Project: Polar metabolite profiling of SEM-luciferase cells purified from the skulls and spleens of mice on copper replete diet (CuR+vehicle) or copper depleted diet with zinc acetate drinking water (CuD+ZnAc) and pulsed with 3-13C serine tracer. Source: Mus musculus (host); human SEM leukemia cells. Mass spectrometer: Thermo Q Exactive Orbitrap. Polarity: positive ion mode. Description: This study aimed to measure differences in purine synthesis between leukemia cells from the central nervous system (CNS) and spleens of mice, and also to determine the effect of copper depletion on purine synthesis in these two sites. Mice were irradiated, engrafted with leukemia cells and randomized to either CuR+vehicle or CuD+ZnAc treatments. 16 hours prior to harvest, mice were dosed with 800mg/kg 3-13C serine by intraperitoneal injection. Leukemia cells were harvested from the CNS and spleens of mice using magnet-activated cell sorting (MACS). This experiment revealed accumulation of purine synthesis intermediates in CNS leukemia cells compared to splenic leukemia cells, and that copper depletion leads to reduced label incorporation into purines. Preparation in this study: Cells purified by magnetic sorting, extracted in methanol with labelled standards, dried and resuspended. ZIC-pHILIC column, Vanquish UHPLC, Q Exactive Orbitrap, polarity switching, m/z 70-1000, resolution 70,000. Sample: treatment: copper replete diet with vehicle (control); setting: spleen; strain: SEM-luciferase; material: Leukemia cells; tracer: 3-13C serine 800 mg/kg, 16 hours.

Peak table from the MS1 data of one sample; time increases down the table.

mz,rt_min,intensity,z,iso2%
554.045,10.34,1.3e5,-,-
301.041,10.34,1.3e5,-,-
294.106,10.34,1.2e5,-,-
472.100,10.34,1.2e5,-,-
160.180,10.34,1.1e5,-,-
162.008,10.34,1.0e5,-,-
230.171,10.34,1.0e5,-,-
491.061,10.34,1.0e5,-,-
160.096,10.34,9.4e4,-,-
363.037,10.34,9.3e4,-,-
198.112,10.34,9.0e4,-,-
382.111,10.34,8.9e4,-,-
273.029,10.36,6.9e5,-,-
210.059,10.36,4.4e5,-,-
303.036,10.36,4.0e5,-,-
360.123,10.36,2.2e5,-,-
319.050,10.36,1.3e5,-,-
186.148,10.36,9.2e4,-,-
269.203,10.38,1.3e5,-,-
306.071,10.38,1.1e5,-,-
181.008,10.40,3.7e5,-,-
333.031,10.40,2.2e5,-,-
296.086,10.40,1.2e5,-,-
228.119,10.40,9.9e4,-,-
252.987,10.42,5.9e5,-,-
231.007,10.42,2.6e5,-,-
382.324,10.42,1.2e5,-,-
299.150,10.42,9.8e4,-,-
328.991,10.42,9.1e4,-,-
730.031,10.44,2.7e5,-,-
604.984,10.44,2.4e5,-,-
303.071,10.44,2.0e5,-,-
365.064,10.44,2.0e5,-,-
418.999,10.44,1.8e5,-,-
142.122,10.44,1.4e5,-,-
142.086,10.44,1.3e5,-,-
489.332,10.44,1.2e5,-,-
419.059,10.44,1.0e5,-,-
86.096,10.44,9.2e4,-,-
118.090,10.44,9.1e4,-,-
172.096,10.44,8.7e4,-,-
708.048,10.46,9.6e5,1,-
363.076,10.46,3.2e5,-,-
610.993,10.46,2.6e5,-,-
156.065,10.46,1.7e5,-,-
186.015,10.46,1.5e5,-,-
709.482,10.46,1.1e5,-,-
191.163,10.47,1.3e5,-,-
567.029,10.49,1.2e6,1,-
191.066,10.49,5.9e5,-,-
808.980,10.49,2.8e5,-,-
184.081,10.49,2.4e5,-,-
274.964,10.49,2.1e5,-,-
429.363,10.49,1.7e5,-,-
403.096,10.49,1.6e5,-,-
112.095,10.49,1.4e5,-,-
380.318,10.49,1.1e5,-,-
200.040,10.49,1.1e5,-,-
307.021,10.51,2.3e5,-,-
292.972,10.51,2.3e5,-,-
292.123,10.51,1.4e5,-,-
156.101,10.51,1.3e5,-,-
96.044,10.51,1.3e5,-,-
734.028,10.53,2.0e5,2,-
164.127,10.53,1.9e5,-,-
113.034,10.53,1.4e5,-,-
124.039,10.53,1.3e5,-,-
476.278,10.53,1.1e5,-,-
203.061,10.53,9.6e4,-,-
97.028,10.55,6.3e5,-,-
205.189,10.55,1.7e5,-,-
370.149,10.55,1.3e5,-,-
333.080,10.55,1.3e5,-,-
184.096,10.55,8.9e4,-,-
165.050,10.57,2.3e5,-,-
768.937,10.57,1.6e5,-,-
686.953,10.57,1.6e5,-,-
370.033,10.57,1.5e5,-,-
614.450,10.57,1.5e5,-,-
98.984,10.57,1.3e5,-,-
370.313,10.57,9.5e4,-,-
648.988,10.59,1.2e6,1,-
386.028,10.59,5.6e5,-,-
893.003,10.59,2.8e5,-,-
296.018,10.59,2.5e5,-,-
713.005,10.59,1.8e5,-,-
227.063,10.59,1.6e5,-,-
126.127,10.59,1.1e5,-,-
545.995,10.61,4.1e5,-,-
524.997,10.61,3.9e5,-,-
449.993,10.61,3.8e5,-,-
214.089,10.61,3.0e5,-,-
725.893,10.61,2.8e5,-,-
141.050,10.61,2.6e5,-,-
759.945,10.61,2.2e5,-,-
325.029,10.61,1.7e5,-,-
484.101,10.61,1.6e5,-,-
768.036,10.61,1.6e5,-,-
633.961,10.61,1.2e5,-,-
574.996,10.61,1.2e5,-,-
